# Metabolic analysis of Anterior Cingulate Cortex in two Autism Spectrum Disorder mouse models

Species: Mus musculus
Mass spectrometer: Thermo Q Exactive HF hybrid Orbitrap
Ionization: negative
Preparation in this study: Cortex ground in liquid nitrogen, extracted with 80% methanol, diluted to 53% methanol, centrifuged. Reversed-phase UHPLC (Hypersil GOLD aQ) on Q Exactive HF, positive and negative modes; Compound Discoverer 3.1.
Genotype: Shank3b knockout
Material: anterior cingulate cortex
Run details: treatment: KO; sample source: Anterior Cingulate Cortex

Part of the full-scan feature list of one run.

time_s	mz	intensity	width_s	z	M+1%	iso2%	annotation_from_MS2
875	303.1430	2.3e7	4	1	21	-
875	653.4575	4.8e6	3	1	42	-
875	846.5680	2.9e6	5	1	62	-
876	303.2490	2.3e7	6	1	24	-
877	485.2838	1.9e7	5	1	32	5
877	403.1593	1.1e7	5	1	31	-
877	385.2364	5.9e6	7	1	28	-
877	301.6407	3.5e6	6	-	-	-
877	885.5522	2.4e6	22	1	64	-	PI 38:4, C47H83O13P [M-H]-
877	479.1956	2.1e6	6	-	-	-
877	717.4266	1.8e6	4	-	-	-
877	718.4291	1.4e6	4	-	-	-
877	303.2329	5.2e9	5	1	22	2
877	625.4339	1.2e8	6	1	43	12
877	607.4746	5.2e7	4	1	44	12
877	629.4574	1.4e7	4	1	43	-
877	259.2432	6.7e6	6	1	21	-
877	305.0834	4.7e6	7	-	-	-
877	301.3993	4.6e6	6	-	-	-
877	968.6364	3.6e6	4	1	78	33
877	437.2508	2.7e6	3	-	-	-
877	851.6467	2.5e6	7	1	62	-
877	436.2543	2.4e6	5	-	-	-
877	967.6352	2.1e6	4	-	-	-
877	772.5298	2.0e6	13	-	-	-	C45H76NO7P [M-H]-
877	306.9490	1.5e6	5	-	-	-
877	156.3590	1.5e6	5	-	-	-
877	930.6255	1.5e6	4	-	-	-
877	285.2233	1.4e6	5	-	-	-
877	523.2187	1.3e6	7	-	-	-
878	639.4499	1.2e7	6	1	45	16
878	409.2580	9.5e6	7	1	24	-
878	425.2588	8.0e6	5	-	-	-
878	798.5681	6.4e6	4	1	48	10
878	669.4417	5.2e6	7	1	50	20
878	408.2615	4.8e6	7	-	-	-
878	929.6227	1.5e6	6	-	-	-
878	723.4172	1.3e6	6	-	-	-
879	388.2537	9.3e6	4	1	22	-
879	305.0771	3.4e6	8	-	-	-
